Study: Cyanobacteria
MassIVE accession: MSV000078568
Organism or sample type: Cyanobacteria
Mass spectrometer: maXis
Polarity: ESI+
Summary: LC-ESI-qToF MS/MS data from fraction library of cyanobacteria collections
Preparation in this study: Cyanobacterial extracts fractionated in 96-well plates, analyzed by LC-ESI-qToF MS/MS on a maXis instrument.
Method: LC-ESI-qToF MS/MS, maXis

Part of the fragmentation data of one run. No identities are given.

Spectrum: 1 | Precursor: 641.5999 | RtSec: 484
mz=519.328; h=100
mz=244.123; h=70
mz=260.105; h=70
mz=361.848; h=68
mz=259.092; h=67
mz=332.400; h=67
mz=603.715; h=65
mz=530.242; h=63
mz=253.191; h=61
mz=367.148; h=61

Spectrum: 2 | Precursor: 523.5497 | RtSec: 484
mz=450.267; h=100
mz=505.383; h=77
mz=69.029; h=76
mz=487.852; h=71
mz=158.962; h=69
mz=341.238; h=69
mz=206.078; h=68
mz=423.769; h=68
mz=268.158; h=67
mz=408.302; h=67

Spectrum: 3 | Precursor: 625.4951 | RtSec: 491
mz=622.378; h=100
mz=226.949; h=99
mz=623.259; h=94
mz=539.270; h=76
mz=451.207; h=71
mz=565.247; h=67
mz=493.241; h=61
mz=623.400; h=58
mz=220.933; h=58
mz=576.276; h=57

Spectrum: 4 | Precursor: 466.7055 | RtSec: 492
mz=417.738; h=100
mz=430.292; h=97
mz=315.174; h=84
mz=330.957; h=81
mz=158.967; h=80
mz=346.146; h=78
mz=464.315; h=78
mz=420.243; h=77
mz=464.239; h=77
mz=410.224; h=75

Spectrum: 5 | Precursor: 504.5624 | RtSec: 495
mz=238.156; h=100
mz=501.383; h=67
mz=501.343; h=58
mz=481.792; h=54
mz=177.116; h=52
mz=437.194; h=52
mz=457.290; h=52
mz=395.338; h=49
mz=350.723; h=47
mz=459.715; h=47

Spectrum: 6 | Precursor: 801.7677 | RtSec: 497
mz=799.465; h=100
mz=755.437; h=54
mz=491.262; h=42
mz=472.263; h=37
mz=756.451; h=32
mz=492.275; h=32
mz=753.412; h=30
mz=781.470; h=30
mz=715.403; h=29
mz=520.308; h=26

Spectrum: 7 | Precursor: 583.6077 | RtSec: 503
mz=179.198; h=100
mz=580.343; h=88
mz=581.396; h=81
mz=275.045; h=78
mz=389.872; h=78
mz=210.115; h=76
mz=550.611; h=76
mz=553.300; h=76
mz=511.183; h=73
mz=557.787; h=69

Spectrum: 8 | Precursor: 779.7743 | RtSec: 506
mz=469.273; h=100
mz=777.475; h=78
mz=307.224; h=50
mz=767.484; h=43
mz=774.521; h=43
mz=216.918; h=38
mz=619.463; h=36
mz=288.927; h=36
mz=313.272; h=36
mz=712.034; h=35

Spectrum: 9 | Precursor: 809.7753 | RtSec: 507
mz=807.461; h=100
mz=226.951; h=91
mz=806.531; h=50
mz=336.211; h=47
mz=807.520; h=47
mz=398.738; h=44
mz=528.198; h=43
mz=294.942; h=41
mz=642.844; h=40
mz=477.346; h=39

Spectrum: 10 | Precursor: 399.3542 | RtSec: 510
mz=349.694; h=100
mz=237.078; h=73
mz=397.343; h=71
mz=350.211; h=66
mz=382.303; h=65
mz=357.199; h=56
mz=367.257; h=56
mz=251.093; h=55
mz=312.157; h=54
mz=320.292; h=53

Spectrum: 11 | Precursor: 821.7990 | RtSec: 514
mz=659.341; h=100
mz=491.262; h=72
mz=523.263; h=50
mz=807.461; h=46
mz=819.479; h=46
mz=343.133; h=46
mz=660.341; h=38
mz=699.369; h=37
mz=497.304; h=36
mz=183.119; h=33

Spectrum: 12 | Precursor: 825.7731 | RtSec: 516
mz=823.525; h=100
mz=659.347; h=80
mz=618.323; h=57
mz=517.271; h=53
mz=226.955; h=52
mz=822.512; h=51
mz=543.292; h=48
mz=589.314; h=46
mz=809.481; h=45
mz=644.351; h=45

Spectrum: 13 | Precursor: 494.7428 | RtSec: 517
mz=226.949; h=100
mz=288.323; h=75
mz=121.098; h=72
mz=457.243; h=68
mz=356.913; h=63
mz=493.232; h=60
mz=122.970; h=56
mz=291.083; h=55
mz=288.915; h=52
mz=355.306; h=52

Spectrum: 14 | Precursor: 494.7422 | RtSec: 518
mz=226.951; h=100
mz=288.921; h=93
mz=220.937; h=44
mz=158.965; h=41
mz=242.282; h=31
mz=370.020; h=29
mz=438.255; h=29
mz=188.108; h=29
mz=195.145; h=28
mz=438.884; h=28

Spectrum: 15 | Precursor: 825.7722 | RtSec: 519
mz=685.358; h=100
mz=822.502; h=39
mz=821.499; h=37
mz=686.362; h=34
mz=543.295; h=31
mz=687.364; h=26
mz=645.315; h=25
mz=699.368; h=25
mz=823.514; h=23
mz=301.092; h=22

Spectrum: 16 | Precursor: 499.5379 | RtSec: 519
mz=226.949; h=100
mz=496.826; h=95
mz=243.016; h=52
mz=212.136; h=50
mz=356.695; h=48
mz=430.913; h=48
mz=496.320; h=45
mz=235.058; h=43
mz=412.796; h=42
mz=173.022; h=41

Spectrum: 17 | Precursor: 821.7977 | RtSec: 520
mz=685.356; h=100
mz=686.356; h=57
mz=607.307; h=29
mz=497.314; h=28
mz=313.274; h=27
mz=343.144; h=26
mz=807.464; h=26
mz=735.465; h=25
mz=819.481; h=24
mz=819.556; h=24

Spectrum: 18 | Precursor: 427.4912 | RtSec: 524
mz=226.951; h=100
mz=288.921; h=43
mz=285.243; h=34
mz=425.286; h=30
mz=425.215; h=27
mz=146.117; h=26
mz=386.711; h=26
mz=185.136; h=25
mz=300.108; h=24
mz=393.672; h=23

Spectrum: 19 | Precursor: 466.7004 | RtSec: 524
mz=307.223; h=100
mz=401.253; h=92
mz=289.293; h=85
mz=275.967; h=84
mz=434.508; h=79
mz=303.201; h=76
mz=128.044; h=74
mz=240.883; h=71
mz=338.001; h=71
mz=323.226; h=69

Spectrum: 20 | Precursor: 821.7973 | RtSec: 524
mz=619.312; h=100
mz=497.299; h=79
mz=301.088; h=74
mz=347.180; h=68
mz=226.947; h=35
mz=620.311; h=35
mz=306.150; h=34
mz=399.203; h=30
mz=231.177; h=27
mz=637.460; h=27

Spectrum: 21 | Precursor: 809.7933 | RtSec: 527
mz=497.315; h=100
mz=553.261; h=96
mz=335.182; h=59
mz=226.951; h=57
mz=806.500; h=47
mz=805.506; h=37
mz=807.462; h=36
mz=498.311; h=34
mz=554.264; h=31
mz=631.435; h=30

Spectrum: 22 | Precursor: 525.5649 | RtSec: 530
mz=522.598; h=100
mz=523.597; h=50
mz=444.311; h=34
mz=397.742; h=29
mz=357.714; h=29
mz=487.978; h=27
mz=504.248; h=27
mz=184.863; h=26
mz=283.262; h=26
mz=457.834; h=25

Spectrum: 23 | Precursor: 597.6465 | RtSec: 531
mz=226.948; h=100
mz=302.107; h=100
mz=595.452; h=94
mz=147.106; h=86
mz=272.241; h=79
mz=595.251; h=78
mz=580.488; h=75
mz=381.311; h=73
mz=583.488; h=73
mz=498.696; h=71

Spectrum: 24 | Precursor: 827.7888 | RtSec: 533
mz=781.447; h=100
mz=701.394; h=98
mz=825.473; h=95
mz=825.524; h=93
mz=767.435; h=87
mz=783.458; h=83
mz=811.475; h=77
mz=825.834; h=75
mz=824.526; h=73
mz=617.326; h=71

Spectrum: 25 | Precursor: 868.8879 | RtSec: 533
mz=362.926; h=100
mz=226.950; h=97
mz=739.297; h=82
mz=656.334; h=80
mz=865.641; h=80
mz=866.517; h=80
mz=813.937; h=79
mz=296.020; h=75
mz=547.655; h=75
mz=471.231; h=73

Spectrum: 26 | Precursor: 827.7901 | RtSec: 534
mz=825.472; h=100
mz=824.575; h=63
mz=313.267; h=62
mz=824.471; h=58
mz=824.520; h=58
mz=810.498; h=56
mz=491.262; h=55
mz=767.431; h=54
mz=629.484; h=52
mz=226.948; h=51

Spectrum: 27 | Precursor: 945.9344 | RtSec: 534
mz=158.962; h=100
mz=583.295; h=91
mz=226.950; h=82
mz=387.197; h=75
mz=710.449; h=68
mz=543.298; h=62
mz=806.348; h=61
mz=883.078; h=61
mz=407.166; h=60
mz=652.445; h=60

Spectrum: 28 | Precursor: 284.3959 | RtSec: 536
mz=149.132; h=100
mz=163.142; h=100
mz=210.233; h=78
mz=237.897; h=74
mz=265.263; h=74
mz=140.051; h=72
mz=119.091; h=71
mz=129.979; h=69
mz=219.007; h=69
mz=139.110; h=64

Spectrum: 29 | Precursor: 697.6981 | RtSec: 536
mz=441.203; h=100
mz=131.086; h=56
mz=519.394; h=50
mz=520.407; h=45
mz=414.738; h=43
mz=517.378; h=43
mz=695.477; h=43
mz=99.078; h=40
mz=153.048; h=40
mz=221.136; h=40

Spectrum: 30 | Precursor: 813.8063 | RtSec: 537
mz=535.287; h=100
mz=519.293; h=95
mz=810.508; h=50
mz=520.294; h=49
mz=811.502; h=38
mz=809.501; h=25
mz=335.254; h=23
mz=536.286; h=20
mz=182.121; h=16
mz=279.159; h=16

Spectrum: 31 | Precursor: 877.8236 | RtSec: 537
mz=831.461; h=100
mz=543.289; h=41
mz=832.465; h=38
mz=813.510; h=36
mz=315.103; h=35
mz=833.454; h=25
mz=749.418; h=22
mz=575.276; h=19
mz=860.499; h=19
mz=807.465; h=19

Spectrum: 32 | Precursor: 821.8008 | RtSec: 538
mz=200.162; h=100
mz=199.144; h=91
mz=359.261; h=66
mz=266.216; h=65
mz=497.323; h=64
mz=819.587; h=59
mz=201.166; h=54
mz=294.136; h=52
mz=267.100; h=50
mz=726.260; h=50

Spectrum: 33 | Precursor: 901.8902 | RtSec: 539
mz=829.514; h=100
mz=299.066; h=70
mz=831.543; h=59
mz=851.488; h=59
mz=559.279; h=53
mz=852.507; h=48
mz=831.503; h=47
mz=354.019; h=45
mz=701.401; h=45
mz=140.925; h=44

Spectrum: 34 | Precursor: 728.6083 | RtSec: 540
mz=710.336; h=100
mz=711.338; h=34
mz=634.315; h=17
mz=713.468; h=15
mz=712.337; h=9
mz=335.258; h=8
mz=569.417; h=7
mz=678.442; h=7
mz=479.298; h=7
mz=465.219; h=6

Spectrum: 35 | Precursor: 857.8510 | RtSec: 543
mz=226.953; h=100
mz=854.525; h=46
mz=855.532; h=44
mz=497.312; h=42
mz=855.454; h=38
mz=657.431; h=34
mz=607.312; h=31
mz=559.283; h=31
mz=469.915; h=29
mz=203.057; h=28

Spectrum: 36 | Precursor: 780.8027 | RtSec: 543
mz=777.472; h=100
mz=778.480; h=80
mz=223.143; h=47
mz=423.332; h=47
mz=469.279; h=44
mz=691.394; h=44
mz=288.921; h=43
mz=621.457; h=43
mz=313.272; h=43
mz=539.273; h=36

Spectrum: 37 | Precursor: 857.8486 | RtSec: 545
mz=543.290; h=100
mz=855.532; h=85
mz=853.481; h=77
mz=159.113; h=72
mz=195.111; h=72
mz=557.271; h=72
mz=316.124; h=71
mz=281.083; h=67
mz=340.199; h=66
mz=773.485; h=66

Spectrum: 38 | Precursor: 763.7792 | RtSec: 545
mz=535.284; h=100
mz=470.281; h=77
mz=97.105; h=69
mz=761.491; h=69
mz=761.378; h=68
mz=266.180; h=65
mz=304.876; h=64
mz=147.119; h=62
mz=216.921; h=62
mz=553.761; h=62

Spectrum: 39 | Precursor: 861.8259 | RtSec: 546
mz=543.294; h=100
mz=544.293; h=65
mz=859.499; h=65
mz=639.377; h=51
mz=815.489; h=40
mz=498.312; h=39
mz=819.414; h=38
mz=858.530; h=33
mz=665.375; h=32
mz=302.714; h=31

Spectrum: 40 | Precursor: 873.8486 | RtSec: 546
mz=751.398; h=100
mz=840.541; h=88
mz=667.401; h=68
mz=543.287; h=56
mz=841.530; h=49
mz=615.307; h=46
mz=576.282; h=41
mz=668.390; h=39
mz=491.290; h=37
mz=575.278; h=37

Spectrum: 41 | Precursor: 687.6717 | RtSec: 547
mz=389.155; h=100
mz=498.892; h=97
mz=200.097; h=94
mz=155.068; h=90
mz=625.473; h=87
mz=106.950; h=85
mz=381.289; h=79
mz=417.711; h=79
mz=339.226; h=77
mz=142.059; h=74

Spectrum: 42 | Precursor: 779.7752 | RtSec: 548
mz=469.275; h=100
mz=301.086; h=91
mz=761.481; h=82
mz=644.372; h=73
mz=541.296; h=65
mz=612.381; h=62
mz=385.182; h=58
mz=762.483; h=57
mz=611.376; h=47
mz=243.081; h=40

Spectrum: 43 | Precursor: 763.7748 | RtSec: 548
mz=469.277; h=100
mz=535.287; h=40
mz=470.281; h=23
mz=583.429; h=16
mz=285.241; h=13
mz=211.204; h=12
mz=447.293; h=11
mz=761.485; h=9
mz=471.291; h=9
mz=536.294; h=9

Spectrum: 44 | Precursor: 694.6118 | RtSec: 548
mz=676.349; h=100
mz=600.335; h=65
mz=677.351; h=51
mz=601.326; h=27
mz=678.358; h=25
mz=503.238; h=22
mz=502.231; h=14
mz=629.167; h=14
mz=501.230; h=13
mz=467.252; h=13

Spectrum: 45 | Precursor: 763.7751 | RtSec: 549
mz=469.276; h=100
mz=535.287; h=30
mz=470.280; h=30
mz=536.301; h=15
mz=285.242; h=14
mz=317.205; h=14
mz=601.433; h=11
mz=471.282; h=10
mz=318.208; h=9
mz=447.293; h=8

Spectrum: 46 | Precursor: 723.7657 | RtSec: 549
mz=561.451; h=100
mz=285.242; h=45
mz=562.453; h=30
mz=259.204; h=21
mz=333.239; h=20
mz=559.436; h=19
mz=563.463; h=17
mz=687.473; h=15
mz=721.486; h=13
mz=705.494; h=13

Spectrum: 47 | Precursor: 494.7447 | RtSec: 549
mz=288.924; h=100
mz=226.947; h=77
mz=242.282; h=72
mz=362.923; h=67
mz=212.115; h=61
mz=268.161; h=49
mz=351.279; h=47
mz=115.033; h=45
mz=493.185; h=41
mz=150.179; h=40

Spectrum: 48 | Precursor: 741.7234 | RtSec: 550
mz=285.241; h=100
mz=439.340; h=70
mz=479.372; h=52
mz=737.500; h=48
mz=738.504; h=45
mz=480.372; h=33
mz=559.433; h=32
mz=276.200; h=30
mz=124.118; h=27
mz=275.198; h=27

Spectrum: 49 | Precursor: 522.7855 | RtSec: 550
mz=388.869; h=100
mz=204.849; h=98
mz=293.207; h=88
mz=295.221; h=86
mz=159.116; h=83
mz=207.116; h=83
mz=201.160; h=73
mz=505.417; h=73
mz=153.050; h=71
mz=388.920; h=71

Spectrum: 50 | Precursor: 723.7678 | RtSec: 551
mz=561.452; h=100
mz=285.239; h=60
mz=721.484; h=26
mz=259.205; h=24
mz=333.240; h=23
mz=705.492; h=22
mz=286.245; h=21
mz=559.432; h=20
mz=562.448; h=18
mz=703.475; h=18

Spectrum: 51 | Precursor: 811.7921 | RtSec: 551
mz=519.288; h=100
mz=809.542; h=75
mz=808.544; h=72
mz=807.550; h=66
mz=315.189; h=59
mz=535.291; h=57
mz=335.253; h=56
mz=521.300; h=52
mz=534.302; h=49
mz=219.171; h=48

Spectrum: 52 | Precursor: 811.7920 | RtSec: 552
mz=519.292; h=100
mz=808.529; h=61
mz=809.518; h=54
mz=533.265; h=51
mz=303.131; h=43
mz=315.195; h=36
mz=649.438; h=34
mz=807.532; h=29
mz=520.291; h=28
mz=332.150; h=24

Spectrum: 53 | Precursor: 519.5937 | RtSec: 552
mz=285.241; h=100
mz=291.196; h=49
mz=286.244; h=41
mz=157.096; h=36
mz=224.915; h=36
mz=264.129; h=36
mz=429.977; h=36
mz=517.323; h=36
mz=351.727; h=32
mz=119.108; h=31

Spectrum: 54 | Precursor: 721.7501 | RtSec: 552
mz=561.453; h=100
mz=285.243; h=82
mz=562.454; h=43
mz=275.201; h=34
mz=286.245; h=20
mz=333.243; h=17
mz=559.436; h=17
mz=257.190; h=14
mz=259.206; h=14
mz=703.492; h=14

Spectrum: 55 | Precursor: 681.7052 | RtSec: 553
mz=285.241; h=100
mz=519.403; h=62
mz=663.448; h=40
mz=520.422; h=26
mz=627.423; h=24
mz=309.199; h=17
mz=286.239; h=15
mz=665.458; h=14
mz=664.455; h=12
mz=109.103; h=12

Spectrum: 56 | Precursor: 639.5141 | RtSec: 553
mz=552.272; h=100
mz=535.269; h=81
mz=503.241; h=41
mz=507.271; h=41
mz=536.273; h=40
mz=479.371; h=38
mz=579.259; h=37
mz=553.279; h=32
mz=508.282; h=30
mz=285.242; h=27

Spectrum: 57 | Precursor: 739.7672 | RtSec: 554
mz=285.241; h=100
mz=519.407; h=56
mz=559.440; h=30
mz=286.242; h=23
mz=520.410; h=23
mz=577.446; h=21
mz=349.235; h=18
mz=309.205; h=17
mz=229.142; h=15
mz=479.373; h=15

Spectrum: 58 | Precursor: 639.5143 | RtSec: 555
mz=552.269; h=100
mz=503.240; h=65
mz=535.270; h=55
mz=451.209; h=53
mz=507.275; h=46
mz=508.279; h=43
mz=553.277; h=41
mz=579.262; h=40
mz=421.238; h=39
mz=465.226; h=36

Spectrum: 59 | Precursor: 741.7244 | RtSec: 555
mz=285.241; h=100
mz=559.438; h=49
mz=519.397; h=34
mz=721.490; h=33
mz=286.247; h=30
mz=417.224; h=30
mz=275.200; h=24
mz=560.438; h=23
mz=257.190; h=22
mz=577.451; h=18

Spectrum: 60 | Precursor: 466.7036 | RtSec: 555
mz=151.148; h=100
mz=225.079; h=97
mz=386.382; h=97
mz=378.731; h=89
mz=242.288; h=78
mz=188.148; h=76
mz=174.104; h=71
mz=161.027; h=65
mz=416.664; h=65
mz=110.968; h=63

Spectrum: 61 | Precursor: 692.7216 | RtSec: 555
mz=689.522; h=100
mz=90.034; h=98
mz=226.961; h=98
mz=672.737; h=98
mz=676.349; h=95
mz=488.874; h=83
mz=688.299; h=82
mz=576.094; h=80
mz=425.348; h=78
mz=216.924; h=75

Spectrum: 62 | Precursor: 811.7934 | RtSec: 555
mz=741.453; h=100
mz=742.459; h=86
mz=809.536; h=61
mz=807.527; h=53
mz=185.133; h=50
mz=519.289; h=50
mz=520.298; h=43
mz=533.262; h=40
mz=809.496; h=40
mz=808.540; h=39

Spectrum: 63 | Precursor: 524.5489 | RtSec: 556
mz=522.595; h=100
mz=520.792; h=12
mz=493.230; h=11
mz=522.367; h=11
mz=271.309; h=11
mz=517.252; h=11
mz=388.882; h=10
mz=389.227; h=10
mz=206.139; h=10
mz=314.273; h=10

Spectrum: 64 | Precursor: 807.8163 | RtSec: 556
mz=741.455; h=100
mz=805.504; h=51
mz=742.465; h=36
mz=717.428; h=35
mz=491.266; h=30
mz=764.435; h=29
mz=743.464; h=25
mz=497.316; h=24
mz=315.190; h=23
mz=156.041; h=21

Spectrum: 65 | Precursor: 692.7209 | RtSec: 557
mz=299.205; h=100
mz=676.341; h=78
mz=513.476; h=73
mz=144.082; h=63
mz=624.446; h=61
mz=677.362; h=60
mz=466.242; h=59
mz=622.196; h=56
mz=261.070; h=54
mz=155.138; h=53

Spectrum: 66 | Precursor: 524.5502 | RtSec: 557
mz=522.594; h=100
mz=90.977; h=10
mz=451.287; h=9
mz=507.702; h=9
mz=360.704; h=8
mz=372.134; h=8
mz=482.179; h=8
mz=486.936; h=7
mz=133.121; h=7
mz=121.970; h=7

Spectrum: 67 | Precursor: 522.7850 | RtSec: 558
mz=239.178; h=100
mz=520.579; h=96
mz=293.211; h=82
mz=519.411; h=74
mz=320.866; h=72
mz=388.857; h=69
mz=493.226; h=62
mz=270.311; h=60
mz=505.937; h=60
mz=305.182; h=56

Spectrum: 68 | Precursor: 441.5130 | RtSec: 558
mz=373.221; h=100
mz=147.117; h=98
mz=180.009; h=97
mz=373.172; h=97
mz=436.485; h=93
mz=325.271; h=92
mz=326.194; h=92
mz=216.119; h=88
mz=269.333; h=86
mz=333.661; h=86

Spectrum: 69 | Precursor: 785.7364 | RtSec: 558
mz=579.349; h=100
mz=580.352; h=32
mz=783.508; h=24
mz=782.502; h=18
mz=521.328; h=16
mz=605.471; h=16
mz=313.270; h=15
mz=610.461; h=15
mz=609.459; h=14
mz=201.164; h=13

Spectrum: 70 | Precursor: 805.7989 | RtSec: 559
mz=567.314; h=100
mz=803.502; h=75
mz=495.289; h=74
mz=677.397; h=63
mz=802.491; h=60
mz=373.113; h=53
mz=787.497; h=52
mz=385.180; h=51
mz=469.275; h=51
mz=226.952; h=48

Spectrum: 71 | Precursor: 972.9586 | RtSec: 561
mz=226.948; h=100
mz=757.474; h=83
mz=969.602; h=66
mz=158.961; h=55
mz=226.976; h=53
mz=970.607; h=53
mz=576.299; h=47
mz=397.955; h=45
mz=660.254; h=43
mz=915.447; h=43

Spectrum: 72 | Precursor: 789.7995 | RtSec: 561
mz=495.291; h=100
mz=226.952; h=52
mz=535.289; h=52
mz=496.300; h=49
mz=613.492; h=44
mz=609.449; h=40
mz=610.466; h=38
mz=787.495; h=37
mz=313.274; h=35
mz=786.051; h=31

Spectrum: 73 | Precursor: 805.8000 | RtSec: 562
mz=497.306; h=100
mz=803.490; h=91
mz=567.310; h=76
mz=678.429; h=66
mz=495.294; h=62
mz=719.428; h=54
mz=787.493; h=54
mz=677.420; h=53
mz=592.313; h=50
mz=759.466; h=50

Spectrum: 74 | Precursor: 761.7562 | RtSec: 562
mz=469.272; h=100
mz=533.270; h=46
mz=285.242; h=38
mz=311.258; h=32
mz=226.955; h=28
mz=534.274; h=27
mz=219.201; h=24
mz=602.441; h=24
mz=585.446; h=21
mz=505.383; h=21

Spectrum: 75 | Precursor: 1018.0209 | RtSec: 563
mz=942.654; h=100
mz=592.799; h=96
mz=609.843; h=96
mz=322.999; h=94
mz=191.143; h=92
mz=884.324; h=92
mz=226.948; h=90
mz=190.055; h=88
mz=430.910; h=88
mz=751.338; h=88

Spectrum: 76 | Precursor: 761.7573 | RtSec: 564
mz=469.274; h=100
mz=311.256; h=32
mz=315.192; h=27
mz=470.279; h=22
mz=585.462; h=21
mz=533.272; h=19
mz=545.416; h=16
mz=759.475; h=16
mz=583.427; h=14
mz=586.456; h=14

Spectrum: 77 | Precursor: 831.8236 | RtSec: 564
mz=743.430; h=100
mz=519.286; h=92
mz=592.316; h=65
mz=744.438; h=60
mz=425.209; h=58
mz=761.482; h=51
mz=829.515; h=43
mz=762.479; h=40
mz=497.228; h=39
mz=591.305; h=37

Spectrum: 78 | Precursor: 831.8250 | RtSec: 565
mz=743.439; h=100
mz=744.439; h=44
mz=829.504; h=42
mz=813.505; h=33
mz=761.474; h=29
mz=762.485; h=27
mz=519.291; h=24
mz=814.513; h=19
mz=591.317; h=17
mz=429.173; h=17

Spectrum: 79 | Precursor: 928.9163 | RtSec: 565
mz=216.140; h=100
mz=925.604; h=59
mz=714.452; h=57
mz=739.455; h=54
mz=740.461; h=54
mz=713.455; h=49
mz=783.552; h=44
mz=218.140; h=43
mz=158.963; h=40
mz=917.007; h=40

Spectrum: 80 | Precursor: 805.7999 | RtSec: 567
mz=759.470; h=100
mz=679.404; h=89
mz=803.497; h=59
mz=741.459; h=50
mz=719.434; h=46
mz=788.503; h=45
mz=720.437; h=43
mz=760.469; h=43
mz=742.468; h=42
mz=498.309; h=35

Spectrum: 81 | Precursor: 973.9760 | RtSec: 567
mz=226.950; h=100
mz=430.906; h=62
mz=837.550; h=62
mz=362.926; h=58
mz=213.058; h=58
mz=625.262; h=43
mz=343.706; h=42
mz=498.908; h=42
mz=970.679; h=42
mz=372.061; h=41

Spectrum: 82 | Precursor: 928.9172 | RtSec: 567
mz=739.470; h=100
mz=862.513; h=85
mz=714.477; h=81
mz=342.173; h=76
mz=878.142; h=74
mz=881.476; h=74
mz=916.520; h=72
mz=393.222; h=70
mz=425.131; h=70
mz=382.917; h=66

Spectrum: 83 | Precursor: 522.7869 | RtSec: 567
mz=491.165; h=100
mz=359.296; h=95
mz=304.894; h=67
mz=252.879; h=66
mz=250.883; h=64
mz=139.865; h=62
mz=159.119; h=62
mz=184.886; h=62
mz=253.886; h=62
mz=270.314; h=62

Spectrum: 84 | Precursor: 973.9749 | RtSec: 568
mz=226.948; h=100
mz=362.928; h=65
mz=970.658; h=52
mz=969.674; h=41
mz=566.880; h=39
mz=970.621; h=35
mz=970.742; h=30
mz=191.160; h=29
mz=970.485; h=28
mz=970.557; h=28

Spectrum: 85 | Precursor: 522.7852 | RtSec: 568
mz=270.315; h=100
mz=184.890; h=71
mz=238.127; h=57
mz=243.177; h=57
mz=216.189; h=55
mz=415.180; h=54
mz=106.082; h=51
mz=453.293; h=51
mz=272.704; h=50
mz=284.293; h=47

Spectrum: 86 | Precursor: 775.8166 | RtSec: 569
mz=613.482; h=100
mz=733.447; h=86
mz=469.272; h=67
mz=497.306; h=61
mz=755.502; h=56
mz=259.212; h=50
mz=734.452; h=48
mz=761.477; h=45
mz=226.948; h=42
mz=773.500; h=39

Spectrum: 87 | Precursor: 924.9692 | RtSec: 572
mz=922.009; h=100
mz=249.146; h=50
mz=923.009; h=46
mz=226.952; h=38
mz=553.286; h=21
mz=789.502; h=21
mz=305.219; h=20
mz=430.912; h=20
mz=587.436; h=19
mz=922.527; h=19

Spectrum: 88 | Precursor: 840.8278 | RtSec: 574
mz=626.399; h=100
mz=625.391; h=93
mz=226.951; h=82
mz=651.406; h=81
mz=566.889; h=50
mz=652.407; h=46
mz=838.600; h=36
mz=702.868; h=34
mz=127.040; h=32
mz=809.948; h=32

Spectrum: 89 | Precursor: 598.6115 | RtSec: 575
mz=596.943; h=100
mz=596.414; h=82
mz=560.448; h=62
mz=314.253; h=56
mz=578.142; h=54
mz=588.393; h=50
mz=217.268; h=50
mz=587.891; h=50
mz=504.790; h=47
mz=596.452; h=46

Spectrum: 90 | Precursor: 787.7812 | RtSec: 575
mz=489.246; h=100
mz=611.465; h=44
mz=543.297; h=43
mz=490.251; h=33
mz=313.281; h=33
mz=337.274; h=30
mz=785.546; h=28
mz=336.267; h=24
mz=229.141; h=24
mz=773.523; h=23

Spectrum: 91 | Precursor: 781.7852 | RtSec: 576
mz=693.419; h=100
mz=469.278; h=60
mz=541.300; h=43
mz=652.410; h=40
mz=694.427; h=36
mz=542.305; h=23
mz=583.353; h=23
mz=597.362; h=23
mz=315.102; h=22
mz=779.492; h=22

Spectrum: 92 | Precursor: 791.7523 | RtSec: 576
mz=489.243; h=100
mz=789.510; h=35
mz=543.294; h=34
mz=490.253; h=30
mz=611.474; h=27
mz=489.293; h=23
mz=629.480; h=23
mz=787.481; h=23
mz=243.086; h=22
mz=313.275; h=21

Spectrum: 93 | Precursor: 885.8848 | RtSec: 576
mz=220.179; h=100
mz=669.421; h=99
mz=881.620; h=95
mz=815.509; h=93
mz=362.927; h=70
mz=883.578; h=70
mz=775.769; h=66
mz=219.190; h=61
mz=463.200; h=60
mz=729.143; h=59

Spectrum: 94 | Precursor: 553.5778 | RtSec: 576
mz=551.337; h=100
mz=550.628; h=87
mz=390.232; h=86
mz=505.516; h=83
mz=175.157; h=81
mz=272.196; h=79
mz=117.092; h=78
mz=334.169; h=78
mz=391.207; h=78
mz=254.964; h=75

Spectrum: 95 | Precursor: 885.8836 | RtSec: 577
mz=226.950; h=100
mz=695.424; h=99
mz=670.436; h=97
mz=883.542; h=96
mz=815.526; h=80
mz=536.344; h=74
mz=822.213; h=72
mz=834.314; h=69
mz=498.899; h=66
mz=507.729; h=66

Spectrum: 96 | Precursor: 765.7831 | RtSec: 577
mz=469.276; h=100
mz=763.495; h=57
mz=585.448; h=38
mz=226.954; h=33
mz=261.223; h=32
mz=603.456; h=30
mz=537.309; h=28
mz=311.260; h=26
mz=762.490; h=25
mz=566.885; h=24

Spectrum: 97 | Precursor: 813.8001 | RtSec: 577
mz=535.280; h=100
mz=317.206; h=76
mz=522.324; h=73
mz=811.545; h=72
mz=430.923; h=67
mz=284.221; h=64
mz=409.260; h=62
mz=543.629; h=62
mz=242.931; h=60
mz=226.954; h=59

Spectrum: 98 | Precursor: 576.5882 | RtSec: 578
mz=226.948; h=100
mz=574.338; h=76
mz=285.243; h=63
mz=574.405; h=54
mz=566.406; h=51
mz=553.374; h=49
mz=573.377; h=49
mz=561.449; h=46
mz=232.889; h=42
mz=559.435; h=42

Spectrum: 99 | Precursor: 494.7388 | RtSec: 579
mz=226.953; h=100
mz=270.315; h=98
mz=289.939; h=71
mz=359.197; h=66
mz=312.842; h=62
mz=288.918; h=58
mz=476.264; h=52
mz=165.160; h=49
mz=356.904; h=47
mz=158.962; h=42

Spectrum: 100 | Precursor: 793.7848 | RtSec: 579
mz=791.465; h=100
mz=216.140; h=81
mz=489.242; h=57
mz=607.383; h=55
mz=791.539; h=45
mz=581.363; h=41
mz=582.362; h=35
mz=543.289; h=32
mz=608.392; h=29
mz=217.150; h=26
